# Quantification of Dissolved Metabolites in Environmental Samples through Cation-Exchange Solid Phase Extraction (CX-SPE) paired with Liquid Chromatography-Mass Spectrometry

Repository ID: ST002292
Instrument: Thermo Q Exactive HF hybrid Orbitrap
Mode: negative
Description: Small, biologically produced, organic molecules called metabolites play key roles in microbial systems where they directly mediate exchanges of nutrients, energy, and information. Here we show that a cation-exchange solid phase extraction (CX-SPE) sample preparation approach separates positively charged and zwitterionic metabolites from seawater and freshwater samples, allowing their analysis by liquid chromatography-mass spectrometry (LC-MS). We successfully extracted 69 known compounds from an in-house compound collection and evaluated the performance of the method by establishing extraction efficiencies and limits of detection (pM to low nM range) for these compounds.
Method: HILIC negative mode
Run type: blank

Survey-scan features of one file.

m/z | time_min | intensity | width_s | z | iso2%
131.035 | 8.34 | 7.3e5 | 7 | - | -
171.067 | 8.34 | 6.9e5 | 7 | 1 | -
133.051 | 8.34 | 6.8e5 | 6 | - | -
120.056 | 8.34 | 6.6e5 | 7 | - | -
66.009 | 8.34 | 6.5e5 | 4 | - | -
148.051 | 8.34 | 6.4e5 | 6 | - | -
200.002 | 8.34 | 6.1e5 | 4 | - | -
157.051 | 8.34 | 6.1e5 | 6 | - | -
206.047 | 8.34 | 5.8e5 | 301 | - | -
163.062 | 8.34 | 5.8e5 | 7 | - | -
159.067 | 8.34 | 5.0e5 | 7 | - | -
136.051 | 8.34 | 4.9e5 | 7 | - | -
134.035 | 8.34 | 4.9e5 | 7 | - | -
147.067 | 8.34 | 4.8e5 | 6 | - | -
118.040 | 8.34 | 4.7e5 | 7 | - | -
130.040 | 8.34 | 4.4e5 | 7 | - | -
90.009 | 8.34 | 4.2e5 | 4 | - | -
122.035 | 8.34 | 4.1e5 | 5 | - | -
135.067 | 8.34 | 3.9e5 | 7 | - | -
199.007 | 8.34 | 3.9e5 | 4 | - | -
150.067 | 8.34 | 3.8e5 | 7 | - | -
105.045 | 8.34 | 3.7e5 | 11 | - | -
175.062 | 8.34 | 3.6e5 | 7 | - | -
173.083 | 8.34 | 3.5e5 | 7 | - | -
200.094 | 8.34 | 3.5e5 | 5 | - | -
108.019 | 8.34 | 3.5e5 | 4 | - | -
162.067 | 8.34 | 3.5e5 | 6 | - | -
186.078 | 8.34 | 3.4e5 | 7 | - | -
160.062 | 8.34 | 3.4e5 | 4 | - | -
189.078 | 8.34 | 3.1e5 | 7 | - | -
170.996 | 8.40 | 6.0e5 | 201 | - | -
154.947 | 8.43 | 1.2e6 | 60 | - | -
61.997 | 8.43 | 3.2e5 | 8 | - | -
152.002 | 8.54 | 1.0e6 | 9 | 1 | 5
65.013 | 8.61 | 3.7e5 | 15 | - | -
92.024 | 8.61 | 3.6e5 | 7 | - | -
131.035 | 8.61 | 3.5e5 | 6 | - | -
165.981 | 8.64 | 9.2e5 | 11 | - | -
167.997 | 8.65 | 1.6e6 | 8 | 1 | 5
79.956 | 8.72 | 3.6e5 | 58 | - | -
137.986 | 8.81 | 2.6e7 | 10 | 1 | 4
120.959 | 8.81 | 1.2e6 | 10 | - | -
79.956 | 8.81 | 4.9e5 | 11 | - | -
65.013 | 8.87 | 5.0e5 | 4 | - | -
123.970 | 8.87 | 4.5e5 | 10 | - | -
92.024 | 8.87 | 3.4e5 | 6 | - | -
145.051 | 8.89 | 4.6e5 | 5 | - | -
208.934 | 9.15 | 1.5e6 | 11 | - | -
286.912 | 9.15 | 7.1e5 | 11 | - | -
246.057 | 9.15 | 6.1e5 | 14 | 1 | 33
210.932 | 9.15 | 5.8e5 | 12 | - | -
187.097 | 9.20 | 4.6e5 | 23 | 1 | -
88.003 | 9.22 | 1.5e6 | 8 | 1 | -
61.987 | 9.34 | 1.0e7 | 4 | - | -
106.040 | 9.34 | 7.4e6 | 6 | 1 | 3
107.035 | 9.34 | 4.6e6 | 5 | 1 | -
132.056 | 9.34 | 2.3e6 | 5 | 1 | -
121.051 | 9.34 | 1.9e6 | 3 | - | -
145.051 | 9.34 | 1.3e6 | 5 | 1 | -
82.040 | 9.34 | 1.2e6 | 5 | - | -
171.067 | 9.34 | 1.1e6 | 4 | 1 | -
131.035 | 9.34 | 1.1e6 | 4 | - | -
66.009 | 9.34 | 8.9e5 | 3 | - | -
137.986 | 9.34 | 8.8e5 | 3 | - | -
120.056 | 9.34 | 8.3e5 | 5 | - | -
133.051 | 9.34 | 8.0e5 | 4 | - | -
148.051 | 9.34 | 7.7e5 | 5 | - | -
157.051 | 9.34 | 7.5e5 | 5 | - | -
163.062 | 9.34 | 7.1e5 | 5 | - | -
122.035 | 9.34 | 6.9e5 | 4 | - | -
130.040 | 9.34 | 6.8e5 | 5 | - | -
134.035 | 9.34 | 6.7e5 | 5 | - | -
90.009 | 9.34 | 6.5e5 | 4 | - | -
159.067 | 9.34 | 6.3e5 | 5 | - | -
105.045 | 9.34 | 5.8e5 | 5 | - | -
147.067 | 9.34 | 5.7e5 | 5 | - | -
175.062 | 9.34 | 4.9e5 | 5 | - | -
173.083 | 9.34 | 4.8e5 | 5 | - | -
135.067 | 9.34 | 4.8e5 | 4 | - | -
186.078 | 9.34 | 4.5e5 | 5 | - | -
150.067 | 9.34 | 4.4e5 | 5 | - | -
162.067 | 9.34 | 4.1e5 | 5 | - | -
108.019 | 9.34 | 4.0e5 | 4 | - | -
198.078 | 9.34 | 3.9e5 | 5 | - | -
200.094 | 9.34 | 3.8e5 | 4 | - | -
172.062 | 9.34 | 3.5e5 | 4 | - | -
189.078 | 9.34 | 3.5e5 | 5 | - | -
179.057 | 9.34 | 3.4e5 | 5 | - | -
144.056 | 9.34 | 3.2e5 | 5 | - | -
149.046 | 9.34 | 3.2e5 | 5 | - | -
109.040 | 9.36 | 1.6e6 | 6 | 1 | -
83.024 | 9.36 | 1.3e6 | 10 | - | -
91.029 | 9.36 | 9.2e5 | 6 | 1 | -
136.051 | 9.36 | 6.3e5 | 5 | - | -
92.024 | 9.36 | 5.3e5 | 5 | - | -
65.013 | 9.36 | 4.7e5 | 6 | - | -
123.055 | 9.36 | 3.8e5 | 6 | - | -
81.045 | 9.36 | 3.7e5 | 6 | - | -
61.997 | 9.50 | 3.3e5 | 4 | - | -
61.001 | 9.55 | 4.1e5 | 6 | - | -
176.993 | 9.96 | 7.5e5 | 13 | 2 | -
230.013 | 10.02 | 2.0e6 | 11 | 1 | 5
61.987 | 10.08 | 2.3e6 | 55 | - | -
128.032 | 10.18 | 1.9e6 | 11 | - | -
95.975 | 10.25 | 6.0e5 | 10 | - | -
221.024 | 10.38 | 3.3e5 | 9 | - | -
129.018 | 10.51 | 9.4e5 | 15 | 1 | -
65.013 | 10.52 | 6.1e5 | 6 | - | -
131.035 | 10.52 | 3.2e5 | 17 | - | -
61.987 | 10.65 | 1.9e6 | 13 | - | -
100.985 | 10.70 | 5.2e5 | 147 | - | -
195.051 | 10.76 | 8.3e5 | 15 | 1 | -
115.003 | 10.84 | 1.3e6 | 15 | 1 | -
143.034 | 10.84 | 7.9e5 | 10 | 1 | -
154.947 | 10.97 | 2.0e6 | 99 | - | -
229.018 | 10.98 | 3.2e5 | 8 | 1 | -
83.024 | 11.05 | 1.5e6 | 13 | - | -
109.040 | 11.05 | 1.3e6 | 9 | - | -
92.024 | 11.05 | 5.3e5 | 4 | - | -
100.985 | 11.08 | 5.5e5 | 36 | - | -
105.045 | 11.14 | 4.2e5 | 40 | - | -
65.013 | 11.29 | 7.1e5 | 5 | - | -
92.024 | 11.29 | 6.2e5 | 25 | - | -
122.035 | 11.29 | 3.7e5 | 9 | - | -
66.009 | 11.29 | 3.5e5 | 4 | - | -
132.056 | 11.37 | 1.0e6 | 34 | 1 | -
91.029 | 11.37 | 8.9e5 | 49 | - | -
121.051 | 11.37 | 4.8e5 | 31 | - | -
131.035 | 11.37 | 4.6e5 | 22 | - | -
134.035 | 11.37 | 3.8e5 | 26 | - | -
130.040 | 11.37 | 3.5e5 | 13 | - | -
157.051 | 11.37 | 3.4e5 | 13 | - | -
351.042 | 11.38 | 1.8e6 | 21 | 1 | 2
154.947 | 11.40 | 3.8e6 | 24 | - | -
61.987 | 11.42 | 2.2e6 | 84 | - | -
61.996 | 11.42 | 3.2e5 | 7 | - | -
94.980 | 11.46 | 4.6e7 | 119 | 1 | 3
172.957 | 11.46 | 1.1e7 | 28 | - | -
76.969 | 11.46 | 6.1e6 | 158 | - | -
154.947 | 11.46 | 4.3e6 | 16 | - | -
95.979 | 11.46 | 2.4e6 | 73 | - | -
232.925 | 11.46 | 2.2e6 | 16 | - | -
173.957 | 11.46 | 1.0e6 | 28 | 1 | 4
174.954 | 11.46 | 7.6e5 | 21 | - | -
286.913 | 11.46 | 4.2e5 | 18 | - | -
292.892 | 11.46 | 3.6e5 | 13 | - | -
233.924 | 11.46 | 3.3e5 | 19 | - | -
310.903 | 11.48 | 4.3e5 | 14 | 1 | 16
155.946 | 11.48 | 4.3e5 | 23 | 1 | -
78.966 | 11.48 | 3.3e5 | 38 | - | -
165.019 | 11.50 | 3.8e6 | 12 | 1 | -
121.029 | 11.50 | 1.4e6 | 12 | 1 | -
77.968 | 11.50 | 3.8e5 | 53 | - | -
154.947 | 11.74 | 2.2e6 | 57 | - | -
229.018 | 12.10 | 1.0e6 | 12 | - | -
113.966 | 12.13 | 3.3e5 | 11 | - | -
111.970 | 12.14 | 7.7e6 | 11 | - | -
80.964 | 12.14 | 1.8e6 | 11 | - | -
135.944 | 12.18 | 5.8e5 | 192 | - | -
61.987 | 12.24 | 1.9e6 | 51 | - | -
131.036 | 12.24 | 4.3e5 | 23 | 1 | -
105.045 | 12.24 | 4.1e5 | 35 | - | -
91.029 | 12.26 | 7.5e5 | 22 | - | -
91.029 | 12.57 | 5.9e5 | 13 | - | -
353.150 | 12.64 | 3.5e6 | 12 | - | -
352.146 | 12.65 | 4.7e5 | 12 | - | -
389.127 | 12.65 | 3.6e5 | 12 | - | -
147.029 | 12.67 | 3.7e5 | 48 | - | -
121.043 | 12.72 | 7.3e6 | 12 | 1 | 1
77.053 | 12.72 | 4.8e5 | 12 | - | -
117.018 | 12.73 | 3.2e5 | 19 | - | -
171.016 | 12.75 | 6.1e5 | 13 | - | -
91.029 | 13.06 | 6.9e5 | 29 | - | -
91.029 | 13.11 | 4.7e5 | 5 | - | -
188.939 | 13.11 | 3.5e5 | 128 | - | -
96.959 | 13.16 | 4.2e5 | 79 | - | -
61.987 | 13.24 | 1.9e6 | 69 | - | -
100.985 | 13.24 | 5.8e5 | 124 | - | -
103.003 | 13.24 | 4.7e5 | 15 | - | -
116.928 | 13.24 | 4.6e5 | 6 | - | -
96.959 | 13.28 | 4.7e5 | 12 | - | -
133.013 | 13.32 | 2.2e6 | 28 | 1 | -
165.019 | 13.34 | 9.2e5 | 32 | 1 | -
91.029 | 13.67 | 5.7e5 | 22 | - | -
122.967 | 13.84 | 3.7e5 | 248 | - | -
200.986 | 13.85 | 4.2e5 | 17 | 1 | -
100.985 | 13.87 | 5.7e5 | 166 | - | -
162.959 | 14.03 | 5.3e5 | 126 | - | -
228.932 | 14.06 | 5.5e5 | 95 | - | -
61.987 | 14.20 | 1.5e6 | 4 | - | -
116.928 | 14.20 | 3.6e5 | 4 | - | -
200.986 | 14.31 | 2.5e7 | 16 | 1 | 4
99.988 | 14.31 | 5.3e6 | 16 | 1 | -
155.988 | 14.31 | 2.5e6 | 15 | 1 | 4
100.490 | 14.31 | 4.7e5 | 14 | - | -
61.987 | 14.33 | 1.5e6 | 9 | - | -
262.961 | 14.33 | 3.2e5 | 17 | - | -
222.968 | 14.35 | 6.0e5 | 16 | - | -
131.035 | 14.43 | 5.9e5 | 18 | - | -
90.009 | 14.43 | 4.1e5 | 4 | - | -
122.035 | 14.43 | 3.5e5 | 7 | - | -
61.987 | 14.48 | 1.4e6 | 8 | - | -
61.987 | 14.63 | 1.4e6 | 16 | - | -
88.987 | 14.69 | 6.4e6 | 18 | 1 | -
288.950 | 14.69 | 3.9e5 | 13 | - | -
98.955 | 14.72 | 4.5e5 | 8 | - | -
158.934 | 14.79 | 3.6e5 | 67 | - | -
138.970 | 14.87 | 9.9e6 | 11 | 1 | 4
62.996 | 14.87 | 4.5e6 | 987 | - | -
216.909 | 14.87 | 1.3e6 | 14 | - | -
79.956 | 14.87 | 9.0e5 | 11 | - | -
61.996 | 14.87 | 4.2e5 | 15 | - | -
96.959 | 14.88 | 5.9e7 | 13 | 1 | 4
194.927 | 14.88 | 4.1e6 | 11 | - | -
118.941 | 14.88 | 2.4e6 | 17 | - | -
66.009 | 14.88 | 3.9e5 | 6 | - | -
174.937 | 14.90 | 6.4e5 | 8 | - | -
97.958 | 14.90 | 4.6e5 | 13 | - | -
196.923 | 14.90 | 3.6e5 | 11 | - | -
61.001 | 14.93 | 4.9e5 | 26 | - | -
252.915 | 14.95 | 7.8e5 | 13 | - | -
270.926 | 14.98 | 3.4e5 | 13 | - | -
61.987 | 14.99 | 1.4e6 | 9 | - | -
216.981 | 14.99 | 6.9e5 | 17 | 1 | -
96.976 | 15.01 | 4.5e5 | 116 | - | -
95.979 | 15.05 | 6.8e5 | 172 | - | -
61.987 | 15.11 | 1.5e6 | 30 | - | -
154.947 | 15.13 | 4.7e5 | 83 | - | -
122.035 | 15.19 | 3.6e5 | 25 | - | -
172.957 | 15.29 | 1.2e6 | 85 | - | -
122.035 | 15.44 | 3.6e5 | 7 | - | -
61.987 | 15.62 | 1.3e6 | 12 | - | -
80.964 | 15.64 | 6.6e5 | 397 | - | -
92.024 | 15.64 | 5.4e5 | 49 | - | -
122.035 | 15.65 | 3.4e5 | 20 | 1 | -
61.987 | 15.78 | 1.4e6 | 23 | - | -
135.944 | 15.88 | 6.2e5 | 82 | - | -
61.001 | 16.03 | 4.3e5 | 48 | - | -
91.029 | 16.18 | 9.1e5 | 94 | - | -
66.009 | 16.18 | 3.4e5 | 6 | - | -
116.928 | 16.26 | 2.4e6 | 24 | - | -
194.906 | 16.26 | 1.2e6 | 26 | - | -
61.987 | 16.34 | 1.3e6 | 12 | - | -
61.001 | 16.41 | 3.3e5 | 6 | - | -
61.987 | 16.49 | 1.4e6 | 8 | - | -
100.985 | 16.59 | 5.4e5 | 21 | - | -
61.987 | 16.65 | 1.3e6 | 18 | - | -
65.013 | 16.72 | 9.4e5 | 4 | - | -
92.024 | 16.72 | 6.8e5 | 13 | - | -
122.035 | 16.72 | 5.4e5 | 68 | - | -
105.045 | 16.72 | 4.7e5 | 46 | - | -
66.009 | 16.72 | 3.9e5 | 4 | - | -
95.024 | 16.72 | 3.7e5 | 14 | - | -
108.019 | 16.72 | 3.3e5 | 4 | - | -
96.976 | 16.98 | 3.8e5 | 37 | - | -
95.979 | 17.05 | 4.9e5 | 62 | - | -
96.976 | 17.42 | 3.2e5 | 12 | - | -
96.976 | 17.51 | 3.2e5 | 8 | - | -
96.976 | 17.61 | 3.4e5 | 25 | - | -
132.056 | 17.62 | 1.1e6 | 146 | - | -
120.056 | 17.62 | 5.2e5 | 138 | - | -
105.045 | 17.62 | 4.5e5 | 5 | - | -
118.040 | 17.62 | 4.2e5 | 12 | - | -
61.987 | 17.85 | 1.3e6 | 34 | - | -
61.987 | 18.00 | 1.1e6 | 16 | - | -
61.001 | 18.03 | 3.2e5 | 13 | - | -
156.012 | 18.26 | 8.5e6 | 920 | - | -
92.024 | 18.26 | 6.1e5 | 55 | 1 | -
123.055 | 18.26 | 3.5e5 | 103 | 1 | -
61.987 | 18.36 | 1.2e6 | 28 | - | -
158.008 | 18.36 | 3.9e5 | 583 | - | -
100.985 | 18.39 | 6.2e5 | 126 | - | -
61.001 | 18.47 | 4.5e5 | 148 | - | -
122.035 | 18.70 | 5.5e5 | 60 | - | -
81.045 | 18.70 | 4.7e5 | 87 | - | -
96.976 | 18.74 | 3.3e5 | 52 | - | -
61.987 | 18.75 | 1.1e6 | 4 | - | -
96.976 | 19.01 | 3.3e5 | 12 | - | -
61.987 | 19.05 | 1.2e6 | 13 | - | -
61.987 | 19.13 | 1.2e6 | 8 | - | -
61.987 | 19.33 | 1.2e6 | 8 | - | -
96.976 | 19.34 | 3.3e5 | 97 | - | -
61.987 | 19.42 | 1.2e6 | 7 | - | -
82.029 | 19.44 | 5.0e5 | 98 | - | -
91.029 | 19.52 | 1.3e6 | 73 | - | -
95.024 | 19.52 | 4.2e5 | 48 | - | -
86.024 | 19.52 | 3.8e5 | 237 | - | -
123.055 | 19.54 | 3.8e5 | 45 | 1 | 8
228.932 | 19.57 | 6.0e5 | 245 | - | -
61.987 | 19.59 | 1.3e6 | 10 | - | -
95.979 | 19.59 | 4.9e5 | 102 | - | -
61.987 | 19.69 | 1.1e6 | 4 | - | -
61.987 | 19.75 | 1.1e6 | 4 | - | -
95.979 | 19.92 | 4.9e5 | 45 | - | -
122.035 | 20.00 | 7.2e5 | 73 | - | -
82.040 | 20.00 | 5.4e5 | 166 | - | -
105.045 | 20.01 | 5.6e5 | 88 | - | -
80.964 | 20.01 | 5.1e5 | 68 | - | -
61.987 | 20.11 | 1.2e6 | 27 | - | -
81.045 | 20.16 | 5.1e5 | 22 | - | -
61.987 | 20.28 | 1.1e6 | 22 | - | -
122.035 | 20.34 | 7.8e5 | 39 | - | -
92.024 | 20.34 | 7.6e5 | 87 | - | -
121.051 | 20.34 | 7.0e5 | 84 | - | -
105.045 | 20.34 | 6.1e5 | 21 | - | -
118.040 | 20.34 | 5.5e5 | 21 | - | -
123.055 | 20.34 | 4.0e5 | 48 | - | -
186.078 | 20.34 | 3.2e5 | 159 | - | -
188.939 | 20.44 | 3.4e5 | 380 | - | -
162.959 | 20.65 | 6.1e5 | 358 | - | -
122.967 | 20.65 | 3.8e5 | 388 | - | -
95.979 | 20.82 | 4.8e5 | 61 | - | -
157.015 | 20.96 | 5.3e5 | 795 | - | -
130.040 | 21.01 | 5.8e5 | 85 | - | -
162.067 | 21.01 | 3.6e5 | 76 | - | -
61.987 | 21.03 | 1.2e6 | 11 | - | -
135.944 | 21.06 | 4.9e5 | 134 | - | -
68.013 | 21.13 | 9.1e5 | 60 | 1 | -
96.976 | 21.14 | 3.1e5 | 26 | - | -
61.987 | 21.17 | 1.0e6 | 6 | - | -
61.001 | 21.22 | 4.0e5 | 23 | - | -
175.062 | 21.29 | 4.4e5 | 147 | 1 | -
83.024 | 21.31 | 2.8e6 | 135 | - | -
68.013 | 21.31 | 1.2e6 | 20 | - | -
61.987 | 21.31 | 1.0e6 | 5 | - | -
92.024 | 21.31 | 9.7e5 | 44 | - | -
107.024 | 21.31 | 6.6e5 | 54 | - | -
110.035 | 21.31 | 5.4e5 | 132 | - | -
150.067 | 21.31 | 5.4e5 | 174 | - | -
108.019 | 21.31 | 4.9e5 | 54 | - | -
189.078 | 21.31 | 3.4e5 | 158 | - | -
111.055 | 21.31 | 3.3e5 | 158 | - | -
61.987 | 21.37 | 1.0e6 | 7 | - | -
100.985 | 21.37 | 6.4e5 | 167 | - | -
96.976 | 21.37 | 3.2e5 | 15 | - | -
109.040 | 21.45 | 2.9e6 | 135 | - | -
148.051 | 21.45 | 9.5e5 | 85 | - | -
82.029 | 21.45 | 7.6e5 | 79 | 1 | -
123.055 | 21.45 | 4.7e5 | 66 | - | -
125.035 | 21.45 | 3.5e5 | 75 | - | -
134.035 | 21.47 | 8.3e5 | 85 | - | -
163.062 | 21.47 | 7.5e5 | 85 | 1 | 4
82.040 | 21.47 | 5.5e5 | 71 | - | -
80.964 | 21.47 | 4.6e5 | 27 | - | -
107.035 | 21.48 | 2.7e6 | 159 | 1 | -
91.029 | 21.48 | 1.6e6 | 86 | - | -
145.051 | 21.48 | 1.1e6 | 158 | - | -
122.035 | 21.48 | 9.8e5 | 47 | - | -
131.035 | 21.48 | 7.9e5 | 85 | 1 | -
120.056 | 21.48 | 7.3e5 | 159 | - | -
121.051 | 21.48 | 6.7e5 | 16 | - | -
105.045 | 21.48 | 6.4e5 | 59 | - | -
118.040 | 21.48 | 6.0e5 | 65 | - | -
157.051 | 21.48 | 5.0e5 | 85 | - | -
121.040 | 21.48 | 4.1e5 | 75 | - | -
106.040 | 21.50 | 7.8e6 | 159 | 1 | 2
132.056 | 21.50 | 1.5e6 | 159 | - | -
136.051 | 21.50 | 1.0e6 | 79 | - | -
81.045 | 21.50 | 5.9e5 | 66 | - | -
95.024 | 21.50 | 5.4e5 | 85 | - | -
86.024 | 21.50 | 5.2e5 | 103 | - | -
159.067 | 21.50 | 4.6e5 | 159 | - | -
124.051 | 21.50 | 4.5e5 | 39 | - | -
98.024 | 21.50 | 4.4e5 | 160 | - | -
171.067 | 21.50 | 4.4e5 | 85 | - | -
133.051 | 21.50 | 4.3e5 | 158 | - | -
149.046 | 21.50 | 3.3e5 | 85 | - | -
147.067 | 21.50 | 3.2e5 | 85 | - | -
97.040 | 21.50 | 3.2e5 | 79 | - | -
